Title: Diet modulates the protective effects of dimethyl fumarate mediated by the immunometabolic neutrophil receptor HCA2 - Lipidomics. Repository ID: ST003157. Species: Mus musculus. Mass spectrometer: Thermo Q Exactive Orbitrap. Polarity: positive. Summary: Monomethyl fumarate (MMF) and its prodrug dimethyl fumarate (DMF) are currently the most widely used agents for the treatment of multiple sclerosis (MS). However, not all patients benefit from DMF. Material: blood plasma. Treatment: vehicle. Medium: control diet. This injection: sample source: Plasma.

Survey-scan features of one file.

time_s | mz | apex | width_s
1320 | 1157.043 | 5.0e6 | 14
1320 | 991.867 | 4.2e6 | 14
1320 | 687.605 | 3.9e6 | 8
1320 | 1033.968 | 3.8e6 | 11
1320 | 1962.773 | 3.6e6 | 8
1320 | 1290.209 | 3.3e6 | 12
1320 | 1505.270 | 2.7e6 | 17
1320 | 878.855 | 2.3e6 | 12
1320 | 914.822 | 2.2e6 | 8
1320 | 1961.855 | 1.9e6 | 12
1320 | 1161.995 | 1.6e6 | 22
1320 | 1039.946 | 9.6e5 | 14
1320 | 1036.927 | 8.8e5 | 26
1320 | 1024.927 | 5.8e5 | 11
1322 | 1312.190 | 8.7e6 | 20
1322 | 1012.927 | 7.7e6 | 14
1322 | 965.851 | 7.0e6 | 14
1322 | 1286.176 | 6.3e6 | 12
1322 | 1951.778 | 5.3e6 | 9
1322 | 1348.267 | 5.0e6 | 14
1322 | 968.901 | 3.8e6 | 17
1322 | 1265.197 | 3.4e6 | 12
1322 | 1314.278 | 3.4e6 | 20
1322 | 904.871 | 3.3e6 | 12
1322 | 1977.796 | 2.4e6 | 9
1322 | 886.860 | 2.2e6 | 12
1322 | 1480.261 | 1.9e6 | 9
1322 | 579.571 | 1.9e6 | 12
1322 | 930.886 | 1.8e6 | 12
1322 | 1352.221 | 1.4e6 | 17
1322 | 1531.287 | 1.4e6 | 14
1322 | 1974.875 | 1.2e6 | 9
1322 | 1017.883 | 1.0e6 | 15
1322 | 973.856 | 9.3e5 | 12
1325 | 860.844 | 4.5e6 | 12
1325 | 397.383 | 4.3e6 | 12
1325 | 970.917 | 4.2e6 | 18
1325 | 834.828 | 2.9e6 | 12
1325 | 953.850 | 2.8e6 | 20
1325 | 947.841 | 1.3e6 | 26
1325 | 1954.804 | 1.0e6 | 20
1325 | 866.804 | 9.0e5 | 12
1325 | 563.577 | 5.5e5 | 12
1329 | 922.881 | 1.1e7 | 12
1329 | 944.902 | 1.1e7 | 15
1329 | 897.826 | 1.1e7 | 15
1329 | 1000.927 | 6.1e6 | 15
1329 | 949.857 | 4.8e6 | 15
1329 | 645.619 | 3.8e6 | 17
1329 | 979.868 | 3.3e6 | 12
1329 | 927.836 | 1.7e6 | 12
1329 | 928.877 | 7.6e5 | 29
1329 | 1164.010 | 5.8e5 | 17
1331 | 923.842 | 9.3e6 | 12
1331 | 866.856 | 8.3e6 | 9
1331 | 871.811 | 7.8e6 | 9
1331 | 1133.039 | 1.7e6 | 26
1331 | 1481.270 | 1.6e6 | 20
1331 | 1160.062 | 1.3e6 | 17
1331 | 848.845 | 1.0e6 | 11
1331 | 1186.079 | 9.4e5 | 11
1331 | 902.865 | 6.8e5 | 12
1331 | 944.851 | 5.0e5 | 11
1331 | 949.805 | 2.5e5 | 26
1334 | 967.868 | 5.1e6 | 9
1334 | 1354.238 | 1.9e6 | 11
1334 | 1019.900 | 1.9e6 | 14
1334 | 1507.284 | 1.8e6 | 20
1334 | 874.857 | 1.4e6 | 15
1334 | 701.621 | 1.2e6 | 18
1334 | 1533.301 | 9.1e5 | 20
1334 | 1455.259 | 8.0e5 | 11
1334 | 822.829 | 6.7e5 | 11
1334 | 689.645 | 5.9e5 | 18
1334 | 999.873 | 5.1e5 | 14
1334 | 1512.241 | 5.0e5 | 11
1334 | 894.760 | 2.8e5 | 27
1334 | 383.332 | 2.4e5 | 86
1334 | 338.342 | 2.3e5 | 135
1337 | 1975.885 | 8.4e6 | 8
1337 | 1014.944 | 7.4e6 | 14
1337 | 670.651 | 5.4e6 | 8
1337 | 1306.243 | 5.2e6 | 8
1337 | 993.884 | 4.2e6 | 14
1337 | 941.853 | 3.7e6 | 11
1337 | 1350.286 | 3.1e6 | 14
1337 | 906.887 | 2.3e6 | 11
1337 | 1066.976 | 1.8e6 | 11
1337 | 1040.960 | 1.3e6 | 17
1337 | 911.842 | 1.2e6 | 11
1337 | 996.934 | 1.2e6 | 17
1337 | 633.618 | 1.2e6 | 11
1337 | 958.919 | 1.1e6 | 11
1337 | 2006.848 | 7.8e5 | 11
1337 | 1949.861 | 6.9e5 | 14
1337 | 870.759 | 4.5e5 | 50
1337 | 661.649 | 4.1e5 | 8
1337 | 691.660 | 3.5e5 | 14
1340 | 1980.836 | 9.1e6 | 8
1340 | 1263.191 | 5.6e6 | 8
